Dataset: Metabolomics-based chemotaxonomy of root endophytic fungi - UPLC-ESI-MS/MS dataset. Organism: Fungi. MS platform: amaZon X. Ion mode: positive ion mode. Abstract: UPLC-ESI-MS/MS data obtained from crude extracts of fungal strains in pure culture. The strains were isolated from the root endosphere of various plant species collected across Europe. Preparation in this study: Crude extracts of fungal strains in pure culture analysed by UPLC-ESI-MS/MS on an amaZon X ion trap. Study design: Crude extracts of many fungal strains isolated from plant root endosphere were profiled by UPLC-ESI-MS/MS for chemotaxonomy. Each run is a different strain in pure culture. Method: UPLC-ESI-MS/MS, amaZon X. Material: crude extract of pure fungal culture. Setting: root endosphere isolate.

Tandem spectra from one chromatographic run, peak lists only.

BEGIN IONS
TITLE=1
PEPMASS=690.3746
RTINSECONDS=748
232.1265 14
350.1856 90
351.2043 18
359.1945 10
364.1916 48
365.2018 12
368.1768 7
463.2287 25
477.2660 18
524.2870 19
524.7695 8
577.2844 100
578.2780 25
688.3224 7
END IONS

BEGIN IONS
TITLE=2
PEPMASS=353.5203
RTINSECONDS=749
130.0823 6
150.0528 22
188.9016 12
228.1148 7
279.3037 13
306.2684 31
330.6567 44
334.1506 100
334.8970 10
335.3055 10
336.0533 16
336.2702 45
337.0215 24
338.0829 8
END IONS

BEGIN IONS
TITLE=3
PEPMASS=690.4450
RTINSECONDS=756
232.1232 9
336.1797 4
350.1661 68
351.1655 13
364.1950 36
365.1829 8
368.2302 6
411.1493 5
463.2491 24
477.2634 10
577.3064 100
578.2654 23
687.3404 7
688.2972 30
END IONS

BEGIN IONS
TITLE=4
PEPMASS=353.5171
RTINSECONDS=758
133.1308 27
198.9278 24
211.9283 42
214.8965 29
226.2405 20
269.1794 30
305.6787 33
308.0852 28
329.9607 30
331.0350 24
332.1706 21
334.1547 100
335.1677 74
337.0829 71
END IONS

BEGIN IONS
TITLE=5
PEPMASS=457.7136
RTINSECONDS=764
212.2367 29
295.3655 3
339.1258 4
355.2144 4
366.4152 100
367.4229 24
376.0846 6
423.2764 5
428.1981 4
436.2228 4
437.7716 3
438.2415 5
439.2024 7
440.2812 5
END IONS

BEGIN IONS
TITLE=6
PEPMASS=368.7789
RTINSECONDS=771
174.9958 45
179.1778 36
235.0842 29
284.1156 44
311.1780 31
321.3033 41
323.2436 34
324.2578 68
330.8716 27
340.3343 25
344.7422 25
345.7931 37
349.2125 100
350.0535 28
END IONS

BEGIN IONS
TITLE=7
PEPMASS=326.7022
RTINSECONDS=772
186.2321 100
187.2116 16
294.9643 3
END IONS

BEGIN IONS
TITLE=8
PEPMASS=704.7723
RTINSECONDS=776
232.1123 13
364.1833 100
365.1914 26
366.1428 3
382.1817 14
477.2454 33
478.2362 4
591.2888 99
592.2724 19
END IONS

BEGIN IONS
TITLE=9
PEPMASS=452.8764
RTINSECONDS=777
184.2148 22
309.2001 10
310.3260 42
311.2968 11
313.3746 100
314.3164 13
325.0802 14
337.0530 6
410.2582 8
411.2178 7
413.2233 8
433.9562 10
450.5219 5
450.9609 5
END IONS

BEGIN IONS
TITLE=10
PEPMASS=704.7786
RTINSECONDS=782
232.1067 8
364.1776 100
365.1695 18
382.2125 9
477.2678 23
478.2101 5
591.2686 75
592.2578 18
END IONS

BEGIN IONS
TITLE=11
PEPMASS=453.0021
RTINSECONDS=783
172.1988 5
184.2142 5
312.3338 100
313.3767 20
325.1450 3
411.2396 5
413.1714 5
435.3507 6
END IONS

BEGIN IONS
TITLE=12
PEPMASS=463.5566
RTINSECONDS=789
250.7755 3
265.2098 3
293.1765 4
294.1793 5
307.0880 5
351.0671 3
355.1904 100
356.1198 21
377.2224 3
393.3656 4
442.1621 7
444.2242 4
445.2657 23
446.0880 5
END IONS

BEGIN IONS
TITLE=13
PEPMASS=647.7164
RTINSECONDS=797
235.0683 7
291.1213 10
329.1207 21
347.1149 12
385.1945 37
386.1927 8
441.2539 100
442.2860 26
443.2759 7
535.3088 11
591.3353 39
592.3422 15
611.3767 7
629.3406 7
END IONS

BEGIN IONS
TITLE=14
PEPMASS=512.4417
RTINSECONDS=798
228.2247 30
256.2133 98
257.3136 17
258.2412 6
274.2688 7
283.2348 100
284.2331 45
285.0532 5
311.3130 39
312.2972 8
327.2250 6
471.1220 11
493.2873 7
495.4127 5
END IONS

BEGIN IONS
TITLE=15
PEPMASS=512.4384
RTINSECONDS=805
256.2743 90
283.1961 100
284.2003 19
311.2550 14
338.1277 10
422.4778 11
435.1985 23
437.1442 20
438.3991 10
471.1211 25
472.1140 19
477.2211 11
481.1779 9
495.2686 20
END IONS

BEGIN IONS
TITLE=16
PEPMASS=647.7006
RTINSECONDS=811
234.9895 11
329.0952 11
330.1423 9
347.1290 18
385.2097 33
441.2688 100
442.2803 26
527.3174 28
591.3406 51
592.2919 21
601.3411 17
613.2455 13
629.2831 57
630.2465 15
END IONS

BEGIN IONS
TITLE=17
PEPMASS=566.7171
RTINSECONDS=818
341.2999 63
342.3209 13
359.2162 3
385.7678 9
386.2165 4
387.2417 100
387.7297 26
388.2100 46
388.7186 13
415.1755 10
507.2274 7
509.2236 5
END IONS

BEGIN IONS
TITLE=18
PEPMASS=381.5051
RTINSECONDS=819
216.0521 32
295.1151 27
310.2589 35
312.0534 56
323.2092 37
336.2726 33
339.2048 48
341.0812 36
358.1783 22
359.1467 39
360.2373 100
360.8035 21
363.1857 70
364.2410 34
END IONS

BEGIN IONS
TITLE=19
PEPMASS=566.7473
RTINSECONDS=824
284.3187 11
312.2994 8
313.0901 7
327.1152 10
341.2672 10
387.1899 13
387.6807 15
469.0866 8
511.0993 8
548.3209 12
548.5371 28
550.4383 9
550.9235 15
551.3310 100
END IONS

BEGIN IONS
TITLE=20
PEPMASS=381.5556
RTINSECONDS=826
184.8655 22
269.0763 34
282.0852 29
296.3152 32
307.0531 29
339.1252 100
340.1149 74
341.2095 22
358.7932 24
359.2271 24
361.3967 22
363.2101 47
364.9608 22
368.0832 53
END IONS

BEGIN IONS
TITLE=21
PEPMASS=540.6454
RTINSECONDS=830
256.2378 44
257.2261 16
283.1536 16
283.3488 8
284.2502 28
311.2457 100
312.2634 10
327.1165 18
341.2305 6
413.0844 5
462.3811 5
470.3656 5
522.3452 13
523.2916 18
END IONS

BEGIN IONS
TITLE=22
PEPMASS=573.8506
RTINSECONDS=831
280.2709 35
309.8997 17
381.2387 17
393.1839 33
518.4762 18
526.1507 20
527.3788 36
535.3099 20
537.4379 21
538.4987 66
539.4349 18
555.5049 19
556.4464 100
557.4205 77
END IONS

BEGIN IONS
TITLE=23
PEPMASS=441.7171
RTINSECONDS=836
149.0439 29
246.0218 29
261.0806 42
287.2625 32
292.1790 38
312.2097 27
339.1896 37
386.6950 29
422.3567 42
423.1322 100
423.3538 85
424.0475 40
424.3688 81
425.3778 51
END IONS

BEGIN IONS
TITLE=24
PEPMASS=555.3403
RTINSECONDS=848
270.2719 55
283.2519 100
298.2946 58
311.2518 76
327.1285 40
371.1840 79
462.9609 38
511.2206 37
519.3256 55
527.2845 29
536.2700 56
536.4507 31
537.2231 45
537.4603 29
END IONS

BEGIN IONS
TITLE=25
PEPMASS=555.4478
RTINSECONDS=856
283.3095 51
284.3029 32
298.2837 60
311.2047 40
327.1280 79
358.2397 29
371.1364 100
511.1687 85
512.1664 44
519.4011 33
536.4371 91
537.2646 77
537.4292 41
538.3518 71
END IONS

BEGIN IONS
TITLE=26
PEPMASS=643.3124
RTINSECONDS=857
212.9809 31
283.1773 31
284.1939 60
365.1474 29
415.0727 40
555.2953 28
581.2550 49
599.2013 100
600.2101 43
606.4584 30
623.4946 52
625.4202 38
626.4797 33
641.4094 50
END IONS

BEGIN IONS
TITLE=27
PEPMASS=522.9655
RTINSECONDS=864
270.2966 94
271.3367 24
272.3354 4
296.3420 4
298.2993 100
299.2875 35
364.1756 4
365.0869 6
381.2043 4
407.3660 5
424.2718 4
479.2712 4
489.3355 4
506.4677 5
END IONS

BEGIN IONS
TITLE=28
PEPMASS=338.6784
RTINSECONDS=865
111.1515 7
135.1285 15
149.1678 18
163.1165 13
177.1698 6
191.0166 8
205.0964 6
209.0169 6
223.0333 7
254.2130 9
303.3146 100
304.2233 20
321.3120 91
322.3019 29
END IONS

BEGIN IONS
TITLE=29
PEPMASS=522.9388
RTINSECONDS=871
270.2908 39
271.3290 25
283.0938 41
298.2888 100
299.3366 40
307.2895 19
413.3343 17
449.3620 19
463.2308 20
477.4149 18
478.2233 21
503.1330 21
505.3262 27
506.1968 23
END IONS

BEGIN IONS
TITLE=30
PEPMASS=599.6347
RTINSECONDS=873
313.2197 30
345.2255 22
371.1778 53
396.2768 21
449.1637 38
459.3215 21
465.2010 23
493.2620 46
506.4636 26
543.4381 22
555.2434 71
581.9231 35
582.5795 100
583.3695 49
END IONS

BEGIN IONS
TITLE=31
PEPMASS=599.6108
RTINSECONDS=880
176.8978 22
263.1816 22
265.0289 36
319.1413 25
371.1328 41
419.2425 72
475.1247 46
475.3543 27
493.1768 36
499.3655 23
513.2793 30
555.2432 100
563.3092 22
581.3153 91
END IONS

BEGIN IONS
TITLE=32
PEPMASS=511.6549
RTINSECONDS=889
255.1609 100
256.2792 24
283.0753 48
283.3152 19
311.2778 26
327.1060 66
378.9221 20
397.1620 18
467.1950 21
468.2310 21
471.8688 21
492.3846 15
493.2204 23
495.2323 28
END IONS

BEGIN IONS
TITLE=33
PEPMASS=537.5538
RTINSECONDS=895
197.1179 11
213.0425 9
215.1141 6
255.1166 100
256.1101 10
257.0774 4
284.2617 3
470.1994 4
477.3117 5
479.2014 3
491.4706 7
492.3636 5
497.2518 8
509.2671 3
END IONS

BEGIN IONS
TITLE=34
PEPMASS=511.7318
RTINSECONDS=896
255.1373 38
256.2382 47
262.1498 22
283.1633 100
327.1238 90
408.2505 19
418.7096 18
436.2408 19
465.1337 47
467.1841 31
476.1469 18
492.5019 17
495.1876 63
497.2986 31
END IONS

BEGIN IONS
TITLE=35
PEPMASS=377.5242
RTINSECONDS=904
129.1049 11
142.1569 9
143.0871 11
155.0095 12
157.0762 69
159.1039 100
171.1010 93
185.0947 24
195.0681 10
197.0911 30
211.0853 13
251.1682 19
253.1835 43
293.1656 21
END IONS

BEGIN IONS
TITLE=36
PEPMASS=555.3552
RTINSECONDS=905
283.1698 24
298.2361 24
311.2452 31
327.0945 31
371.0341 100
371.2589 55
487.0241 29
493.2589 38
507.2407 22
511.2993 70
512.2227 43
536.2902 60
537.3375 35
539.2944 82
END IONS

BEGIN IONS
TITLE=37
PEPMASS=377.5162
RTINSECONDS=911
155.0935 20
157.0869 21
159.1646 29
171.1431 32
195.0742 22
197.1525 21
211.0942 16
251.1528 66
252.1110 28
253.0365 18
283.2108 21
293.1807 100
294.1539 35
307.2092 17
END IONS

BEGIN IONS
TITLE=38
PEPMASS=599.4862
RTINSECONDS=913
205.1225 36
321.1981 43
371.2420 70
467.2418 37
543.4539 53
544.4840 45
553.3477 44
554.1957 38
555.1241 100
555.2383 38
557.2888 42
562.5225 55
580.3329 99
581.3011 54
END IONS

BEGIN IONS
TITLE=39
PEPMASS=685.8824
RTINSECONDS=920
196.0532 51
371.3344 30
405.2093 24
472.1469 28
515.2120 100
599.1816 24
625.3343 24
640.4091 95
641.0533 60
642.3386 33
643.2957 39
661.9924 45
683.3610 74
683.6299 26
END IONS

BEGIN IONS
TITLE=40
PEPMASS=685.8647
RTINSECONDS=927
216.1469 30
264.8656 12
345.8992 16
354.8969 28
391.2258 12
405.3030 17
415.3033 27
493.2721 20
515.4675 100
619.3345 16
640.2230 47
641.2808 24
643.3121 36
648.2408 24
END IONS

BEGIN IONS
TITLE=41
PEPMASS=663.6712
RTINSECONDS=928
495.2982 30
496.2603 17
549.2787 4
551.3022 85
551.8605 4
552.2684 27
553.3141 4
607.3164 100
608.2854 24
END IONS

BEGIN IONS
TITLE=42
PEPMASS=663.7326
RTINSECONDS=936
336.0620 9
449.2807 10
495.2111 20
496.2799 15
497.1598 6
549.3062 21
550.2769 6
551.2878 88
552.2479 42
553.3223 11
607.3032 100
608.2583 27
608.4442 6
609.3060 5
END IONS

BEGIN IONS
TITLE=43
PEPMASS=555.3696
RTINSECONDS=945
302.1679 32
326.6617 39
327.1622 100
371.1069 74
392.3345 27
431.7095 28
473.1534 38
484.4279 29
487.3343 43
499.2452 43
511.1788 45
512.3674 26
537.1724 39
539.3151 57
END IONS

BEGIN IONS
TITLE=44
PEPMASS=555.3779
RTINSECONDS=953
215.0692 34
314.2075 47
327.0601 79
328.1654 42
338.9280 44
361.1468 60
371.0827 77
375.0987 51
423.2506 42
435.3656 35
449.1957 40
457.2052 40
493.2106 35
511.2148 100
END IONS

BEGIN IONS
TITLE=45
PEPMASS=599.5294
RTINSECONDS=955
191.0969 21
331.2838 20
333.3010 18
349.0898 100
385.0372 23
393.1778 18
405.1158 18
467.2144 28
493.2841 24
511.1695 26
555.1752 79
563.4427 18
581.1753 23
582.3059 22
END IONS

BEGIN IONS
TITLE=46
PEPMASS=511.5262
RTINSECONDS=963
176.9288 14
256.1918 25
283.1130 100
327.1204 25
342.8192 16
343.7937 12
382.1166 12
396.1782 10
413.2717 13
467.2134 42
471.0156 21
477.1657 18
493.1624 14
495.1862 22
END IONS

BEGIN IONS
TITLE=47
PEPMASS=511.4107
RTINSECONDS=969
172.1468 31
177.0372 33
182.9707 30
242.0534 20
256.2552 39
283.1481 87
327.2137 100
328.0839 21
455.3655 24
465.2643 58
467.1740 34
482.8663 27
489.2094 31
495.3171 62
END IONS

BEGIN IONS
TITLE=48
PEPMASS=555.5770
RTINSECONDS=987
264.8709 22
283.1813 32
311.2460 18
327.1196 96
371.2292 92
465.1701 27
493.1982 17
511.2112 100
512.2492 23
513.2475 18
519.4885 27
521.5219 18
537.2629 27
539.3984 19
END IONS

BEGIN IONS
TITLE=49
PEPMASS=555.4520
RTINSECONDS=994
264.9596 33
270.1703 66
327.0820 100
360.9908 21
371.1029 63
375.2248 22
410.0230 19
467.0930 29
467.3353 22
497.2717 19
508.3671 23
511.1193 87
519.4017 22
538.3189 61
END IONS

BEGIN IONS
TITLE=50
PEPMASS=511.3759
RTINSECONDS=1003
231.9234 21
283.1140 100
298.1641 14
311.2014 21
327.1219 68
339.0238 17
377.0912 16
450.1470 15
451.3194 19
463.9593 18
465.0890 34
465.3703 20
470.7719 20
493.2949 27
END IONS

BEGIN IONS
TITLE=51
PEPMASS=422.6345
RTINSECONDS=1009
134.1529 7
148.1030 12
195.1200 8
323.2697 3
336.2655 100
337.2028 22
338.2282 7
350.2523 8
351.2128 10
364.2672 4
377.2039 8
END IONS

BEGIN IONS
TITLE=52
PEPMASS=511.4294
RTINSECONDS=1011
177.0625 40
256.2872 64
283.0340 40
283.3297 100
284.0306 49
327.1134 63
351.3041 35
405.1469 36
423.1742 34
467.1324 47
467.3589 52
493.2245 33
494.4278 32
495.3270 45
END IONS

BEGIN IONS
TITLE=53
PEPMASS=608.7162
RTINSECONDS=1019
268.8692 41
284.8881 27
339.1469 24
355.0726 100
463.3439 22
492.3656 53
519.3679 24
551.2686 34
563.2111 55
564.0526 37
581.2405 24
590.2405 22
590.9658 30
593.1780 32
END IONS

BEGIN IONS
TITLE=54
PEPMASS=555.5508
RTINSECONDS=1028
311.3192 26
327.1208 63
328.1465 18
371.2767 45
419.6780 18
423.0836 42
445.1472 16
467.1699 19
508.0580 25
509.1779 19
511.1895 100
512.1752 30
525.9598 16
536.6148 30
END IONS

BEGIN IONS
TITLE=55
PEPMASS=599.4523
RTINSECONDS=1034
259.1780 31
270.0229 32
283.1660 42
297.2718 35
308.1197 39
327.1094 53
398.1779 43
449.1447 64
450.2561 43
459.2404 44
537.2054 42
555.2407 100
556.1481 91
580.3131 35
END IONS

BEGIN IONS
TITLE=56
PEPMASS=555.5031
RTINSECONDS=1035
221.1374 21
260.1789 18
298.2991 31
310.1482 27
327.1603 100
328.1612 29
335.1591 21
355.2406 20
371.1350 19
423.1852 21
511.2181 80
537.2731 62
538.4973 64
539.2139 23
END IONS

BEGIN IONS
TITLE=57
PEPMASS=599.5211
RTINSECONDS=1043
313.3045 32
360.9905 33
371.1454 77
415.2638 35
493.2495 27
525.2723 24
538.4281 30
554.1510 29
555.2393 100
556.1479 24
556.3098 32
581.3085 26
582.1585 37
583.1632 44
END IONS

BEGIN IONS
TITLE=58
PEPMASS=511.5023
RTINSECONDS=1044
256.1639 32
283.1320 100
284.0993 35
318.2718 24
327.1541 86
356.0844 21
405.1654 21
423.0847 24
464.7720 23
465.2410 19
466.3975 16
467.1854 34
493.0887 25
495.1477 19
END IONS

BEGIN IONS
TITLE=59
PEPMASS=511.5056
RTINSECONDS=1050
228.1840 19
283.1770 76
322.0843 22
327.2044 100
328.1469 20
415.1779 22
423.2411 22
442.4916 20
450.2307 20
463.9286 18
465.3130 60
467.2128 19
491.3968 22
503.7094 20
END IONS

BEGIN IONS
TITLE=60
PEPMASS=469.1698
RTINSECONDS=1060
299.2249 34
300.2507 43
327.1815 26
335.1642 33
337.1285 77
339.1472 100
340.1346 27
341.1716 32
405.7204 26
413.2779 27
419.3010 29
433.2822 28
441.2333 27
467.2139 51
END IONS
